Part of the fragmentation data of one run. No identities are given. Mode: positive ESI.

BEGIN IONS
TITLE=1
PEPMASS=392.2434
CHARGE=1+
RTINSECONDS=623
72.081 47
75.026 5
114.091 39
118.086 14
149.023 91
150.026 6
233.153 100
234.157 7
END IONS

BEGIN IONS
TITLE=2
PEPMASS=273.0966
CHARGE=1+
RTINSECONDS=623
115.039 12
117.071 13
123.044 100
127.112 16
137.060 69
139.003 69
157.050 53
177.101 12
195.138 23
237.184 12
258.053 46
END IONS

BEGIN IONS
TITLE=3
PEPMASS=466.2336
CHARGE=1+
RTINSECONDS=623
62.965 7
90.111 6
132.821 8
146.882 7
148.968 7
193.132 22
202.086 36
214.086 16
221.128 39
274.830 7
282.148 100
306.150 9
359.655 8
362.825 8
364.126 10
379.154 60
393.085 10
END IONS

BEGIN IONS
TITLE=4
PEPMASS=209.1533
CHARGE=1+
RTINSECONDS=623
56.918 4
59.049 33
73.064 5
81.070 6
84.960 100
89.006 5
103.971 7
117.959 10
125.986 23
127.954 8
153.998 6
197.785 6
209.153 57
END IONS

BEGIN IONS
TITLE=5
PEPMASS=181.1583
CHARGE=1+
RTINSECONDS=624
56.942 6
72.937 11
96.972 5
97.969 33
98.984 17
100.957 12
113.964 100
118.967 7
127.979 6
141.959 36
141.983 9
END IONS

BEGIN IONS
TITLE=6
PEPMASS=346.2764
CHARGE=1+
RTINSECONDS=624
75.026 100
93.036 8
117.073 14
230.211 5
242.229 5
286.219 53
287.221 6
304.229 27
END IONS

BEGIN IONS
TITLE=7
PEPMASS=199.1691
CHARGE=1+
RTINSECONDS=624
55.054 19
57.070 26
67.054 37
69.070 67
71.049 21
74.096 70
79.054 30
81.070 82
83.085 21
85.064 22
93.070 39
95.085 65
96.961 52
97.064 12
97.101 20
100.076 11
107.085 42
109.101 23
111.116 23
115.964 24
117.935 21
117.959 67
121.101 47
128.950 44
157.083 37
158.154 100
158.961 19
163.148 41
END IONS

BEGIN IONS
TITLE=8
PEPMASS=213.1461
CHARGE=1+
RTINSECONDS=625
69.070 8
81.110 4
83.085 7
89.059 6
93.070 5
104.060 5
111.007 8
121.101 6
125.954 4
125.964 5
130.933 7
131.930 100
139.002 32
154.967 10
158.026 5
171.099 9
172.170 21
189.196 5
213.146 55
END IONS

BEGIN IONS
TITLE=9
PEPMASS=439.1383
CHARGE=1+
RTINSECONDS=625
81.099 3
95.071 3
97.130 4
105.950 4
174.192 4
223.874 4
231.137 7
276.717 4
291.251 4
315.121 4
365.102 21
380.949 5
383.109 17
397.128 78
407.113 9
439.138 100
END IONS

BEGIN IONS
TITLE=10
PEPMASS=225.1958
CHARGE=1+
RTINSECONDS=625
72.937 5
73.065 18
81.070 4
91.054 3
97.969 23
98.961 12
99.969 56
100.112 37
101.950 3
109.101 4
113.964 57
114.956 24
114.964 3
115.964 17
117.979 27
137.964 12
138.963 8
139.988 12
141.958 55
142.960 5
143.118 5
143.959 44
149.023 8
150.027 23
151.029 3
161.970 4
178.058 3
225.196 100
END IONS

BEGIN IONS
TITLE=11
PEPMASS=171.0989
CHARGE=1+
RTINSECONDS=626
67.054 7
69.070 33
72.044 16
72.937 35
73.028 10
81.070 6
83.085 11
88.075 7
89.071 35
89.940 8
107.085 14
109.101 7
111.081 10
128.951 14
129.958 9
130.967 46
135.118 7
153.091 8
171.099 100
END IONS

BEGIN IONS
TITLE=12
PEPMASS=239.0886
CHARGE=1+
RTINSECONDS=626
59.049 23
81.070 6
91.054 5
95.085 5
105.033 100
109.133 4
113.963 5
149.060 7
163.075 64
239.089 30
END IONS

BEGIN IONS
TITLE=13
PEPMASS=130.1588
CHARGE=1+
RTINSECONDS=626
68.993 4
72.937 5
77.999 12
87.004 10
89.060 6
111.968 5
112.967 15
113.963 100
127.979 8
130.159 5
END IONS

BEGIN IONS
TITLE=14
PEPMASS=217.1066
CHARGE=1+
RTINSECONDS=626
55.054 4
69.070 11
81.070 5
83.049 20
97.101 4
101.060 13
107.086 4
111.044 54
121.101 4
155.070 91
173.081 84
174.084 5
199.097 9
217.105 100
END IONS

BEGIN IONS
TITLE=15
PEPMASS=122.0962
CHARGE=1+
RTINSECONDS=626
56.965 27
61.007 53
70.013 63
77.020 5
79.018 22
122.096 100
END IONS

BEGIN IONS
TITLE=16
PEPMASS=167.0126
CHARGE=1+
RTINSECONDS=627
59.049 26
73.065 70
81.070 6
84.960 100
85.945 8
89.059 10
97.065 7
107.085 10
108.961 9
109.065 7
111.020 49
121.101 10
124.956 36
125.956 7
125.964 32
126.972 26
139.052 10
140.989 6
142.966 45
149.096 9
END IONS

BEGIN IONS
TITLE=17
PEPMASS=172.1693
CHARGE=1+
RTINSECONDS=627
57.070 3
67.054 1
72.044 1
74.060 3
83.049 1
88.075 15
89.071 2
89.940 2
95.085 1
102.091 8
109.101 2
111.044 1
116.107 2
119.134 1
130.966 9
131.052 2
131.929 2
132.003 7
172.169 100
END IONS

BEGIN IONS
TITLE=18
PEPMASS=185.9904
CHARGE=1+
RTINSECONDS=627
57.070 8
69.045 100
71.049 8
71.086 4
75.026 52
77.022 6
95.085 8
101.964 12
103.955 23
105.953 9
109.101 7
121.966 8
145.059 40
168.102 6
169.158 39
173.083 9
185.991 7
END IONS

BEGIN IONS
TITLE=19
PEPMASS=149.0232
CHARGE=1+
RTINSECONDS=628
59.049 39
73.065 71
105.033 6
105.954 5
111.968 5
121.028 18
149.023 100
END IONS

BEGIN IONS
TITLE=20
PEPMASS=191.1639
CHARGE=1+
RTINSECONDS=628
57.070 14
59.049 100
73.065 11
105.962 5
108.904 16
110.009 11
119.049 4
149.023 97
149.930 17
150.027 31
END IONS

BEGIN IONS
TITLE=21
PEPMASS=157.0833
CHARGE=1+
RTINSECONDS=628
59.049 3
69.070 5
72.937 3
74.938 18
75.026 3
88.076 3
97.064 4
102.091 13
113.964 4
115.964 74
116.070 13
157.083 100
END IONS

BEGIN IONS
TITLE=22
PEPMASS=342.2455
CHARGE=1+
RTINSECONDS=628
75.026 100
93.037 4
117.073 24
301.142 30
END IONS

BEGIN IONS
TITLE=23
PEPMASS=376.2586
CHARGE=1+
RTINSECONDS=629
54.001 1
57.070 2
69.070 1
75.026 5
95.085 1
118.031 2
127.836 1
135.117 3
209.129 6
224.238 2
275.173 1
292.201 4
293.185 13
302.185 16
358.248 2
376.259 100
END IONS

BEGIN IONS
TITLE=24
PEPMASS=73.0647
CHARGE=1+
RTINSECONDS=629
72.081 27
72.119 13
73.065 100
END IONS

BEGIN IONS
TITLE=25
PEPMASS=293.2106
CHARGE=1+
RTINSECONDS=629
115.039 23
129.017 15
157.049 100
171.137 26
END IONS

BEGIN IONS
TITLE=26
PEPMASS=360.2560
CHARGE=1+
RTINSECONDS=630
75.026 100
93.037 6
117.073 17
118.032 14
163.076 12
182.191 16
183.174 9
256.208 21
END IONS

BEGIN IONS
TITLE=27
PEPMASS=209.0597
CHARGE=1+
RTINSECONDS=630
59.049 14
81.070 3
84.960 75
94.970 4
95.085 7
117.960 12
125.096 4
125.986 6
135.117 5
153.128 20
167.143 3
168.078 13
209.060 100
END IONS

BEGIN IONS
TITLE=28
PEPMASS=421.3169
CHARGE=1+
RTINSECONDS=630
111.080 5
135.117 9
277.107 12
376.259 100
377.262 13
387.214 4
END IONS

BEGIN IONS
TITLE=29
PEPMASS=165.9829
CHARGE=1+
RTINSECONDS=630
59.049 38
69.033 6
71.050 6
73.065 100
83.930 8
84.960 69
95.085 6
111.020 46
124.087 7
124.956 80
125.964 32
132.967 6
142.967 91
149.023 9
152.963 6
END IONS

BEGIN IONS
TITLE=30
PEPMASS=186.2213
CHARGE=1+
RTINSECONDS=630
57.070 18
59.932 5
62.976 4
69.045 100
69.070 5
71.085 8
75.026 41
79.054 4
81.070 5
85.101 4
93.070 8
95.086 5
101.964 10
103.956 54
116.898 5
121.966 10
124.970 5
131.086 5
143.063 22
144.982 7
145.060 27
167.100 35
168.103 10
169.159 17
186.220 38
END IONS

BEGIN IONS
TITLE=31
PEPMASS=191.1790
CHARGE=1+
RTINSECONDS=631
57.070 16
59.049 100
83.085 6
93.070 4
101.060 5
105.953 4
107.085 6
108.904 21
110.008 4
121.101 6
135.117 49
149.023 50
149.931 16
150.027 26
191.179 4
END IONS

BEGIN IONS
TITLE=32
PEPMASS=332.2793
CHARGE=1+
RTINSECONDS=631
81.070 5
93.070 15
95.085 39
97.065 7
98.984 24
107.085 33
109.101 31
121.101 22
135.117 100
149.060 23
153.127 18
END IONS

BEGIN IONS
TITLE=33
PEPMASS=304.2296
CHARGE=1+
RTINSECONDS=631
69.070 6
75.026 27
242.229 8
260.241 5
286.219 100
287.222 18
304.229 54
END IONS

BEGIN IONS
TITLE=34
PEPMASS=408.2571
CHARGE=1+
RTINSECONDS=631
72.081 31
114.091 36
117.070 9
118.086 9
131.085 100
132.089 16
133.028 91
134.031 14
142.086 10
145.101 38
147.044 11
149.060 25
159.081 7
160.097 9
161.059 36
163.076 7
173.096 4
175.075 11
185.132 8
187.149 8
195.117 19
203.144 9
213.127 22
214.131 8
231.138 79
232.141 24
END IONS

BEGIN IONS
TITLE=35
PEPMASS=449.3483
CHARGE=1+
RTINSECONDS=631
59.060 12
69.034 5
74.096 100
376.261 23
END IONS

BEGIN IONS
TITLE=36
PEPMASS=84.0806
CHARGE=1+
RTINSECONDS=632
56.050 45
84.081 100
END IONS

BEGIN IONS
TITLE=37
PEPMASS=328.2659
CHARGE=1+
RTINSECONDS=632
75.026 100
93.036 9
98.984 37
117.073 14
286.219 17
304.229 8
END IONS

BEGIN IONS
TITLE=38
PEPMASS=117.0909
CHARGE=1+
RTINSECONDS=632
57.033 6
58.065 13
59.049 44
70.065 8
72.081 23
73.021 5
73.065 11
75.026 100
76.025 8
79.082 5
88.076 46
89.059 53
91.102 6
93.037 7
117.091 31
END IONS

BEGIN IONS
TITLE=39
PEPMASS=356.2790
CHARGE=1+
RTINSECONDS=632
118.078 12
161.096 100
176.119 32
177.091 43
249.185 83
END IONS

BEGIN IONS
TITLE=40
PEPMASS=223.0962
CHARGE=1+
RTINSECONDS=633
67.054 5
72.937 5
95.049 9
96.972 8
97.969 25
113.963 50
129.138 13
137.964 17
140.961 11
141.958 54
149.023 100
150.027 5
159.946 7
177.054 9
182.962 6
END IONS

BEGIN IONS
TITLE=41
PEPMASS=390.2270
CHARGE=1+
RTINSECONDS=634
72.081 31
114.091 24
117.070 6
131.049 5
131.085 100
132.090 5
133.028 70
143.086 5
145.101 29
147.044 8
149.023 60
149.059 26
159.081 6
161.060 28
175.076 16
185.132 5
187.112 6
195.117 16
203.143 5
213.128 9
231.138 55
END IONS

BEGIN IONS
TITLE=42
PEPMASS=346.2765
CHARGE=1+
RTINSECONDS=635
75.026 100
93.037 9
117.073 15
242.230 5
286.219 58
287.222 6
304.230 26
END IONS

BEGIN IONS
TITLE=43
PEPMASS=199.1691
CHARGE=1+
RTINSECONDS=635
55.054 6
55.935 7
57.070 9
67.054 13
69.070 64
74.096 87
81.070 14
83.085 9
93.070 7
95.085 25
96.961 55
97.101 7
100.075 9
107.085 11
107.949 7
111.117 23
114.971 10
115.964 45
116.962 14
117.959 100
121.101 23
128.951 47
135.945 7
157.084 55
158.087 10
158.153 67
158.961 10
163.148 12
END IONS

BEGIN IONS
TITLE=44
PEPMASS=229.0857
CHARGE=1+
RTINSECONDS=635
57.070 2
67.054 1
81.070 1
95.085 2
100.099 1
100.957 2
101.964 7
103.962 2
112.135 1
116.952 2
119.975 2
145.954 2
163.940 2
229.086 100
END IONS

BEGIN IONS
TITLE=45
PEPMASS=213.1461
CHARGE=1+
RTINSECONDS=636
54.991 4
55.046 5
57.070 6
69.070 7
81.069 6
91.054 5
93.070 10
94.065 27
107.085 8
131.930 100
143.024 6
159.169 6
171.099 10
172.169 60
190.950 6
213.146 53
END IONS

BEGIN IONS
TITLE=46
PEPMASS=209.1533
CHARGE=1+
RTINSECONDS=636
57.070 3
59.049 4
73.065 2
84.960 16
89.060 3
95.085 8
109.065 2
113.963 2
117.960 4
121.101 2
133.101 3
135.116 2
153.127 3
209.153 100
END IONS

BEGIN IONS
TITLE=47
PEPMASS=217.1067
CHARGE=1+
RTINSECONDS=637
69.070 4
83.049 24
101.060 14
111.044 47
155.070 100
156.073 5
173.080 85
199.097 4
217.106 85
END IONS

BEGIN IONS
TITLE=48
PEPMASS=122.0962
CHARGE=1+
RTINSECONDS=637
56.965 16
61.007 41
62.929 2
70.012 37
79.018 18
79.054 2
81.069 5
95.049 2
122.096 100
END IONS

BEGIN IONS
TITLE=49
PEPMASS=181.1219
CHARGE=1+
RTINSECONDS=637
56.942 5
72.937 11
97.969 29
98.984 11
100.957 9
113.963 100
127.979 5
141.958 27
141.983 6
END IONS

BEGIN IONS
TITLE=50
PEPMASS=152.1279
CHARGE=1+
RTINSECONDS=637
69.994 6
70.942 5
73.065 66
78.999 56
79.996 18
83.997 13
84.994 6
88.004 41
89.002 19
89.060 38
91.009 15
98.961 6
100.014 17
111.020 9
111.968 12
112.018 6
113.963 35
115.964 100
117.091 12
117.959 35
133.974 17
135.101 25
135.970 6
138.980 23
140.975 7
END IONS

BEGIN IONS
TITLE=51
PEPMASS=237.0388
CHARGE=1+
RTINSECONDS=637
55.054 5
57.070 7
85.945 9
89.059 23
92.967 5
108.962 4
113.940 18
123.081 4
123.117 4
126.972 8
131.951 6
154.966 39
163.075 6
172.978 7
184.204 4
191.034 100
237.039 99
END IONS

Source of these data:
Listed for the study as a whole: Bacteria, Fungi
Mass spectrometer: Q Exactive Plus
Extract: ethanol swab extract
Material: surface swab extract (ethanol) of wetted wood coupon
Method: reverse phase LC-MS/MS, Q Exactive Plus
Dataset: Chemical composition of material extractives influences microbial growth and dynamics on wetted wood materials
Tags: metabolomics, built environment, wood
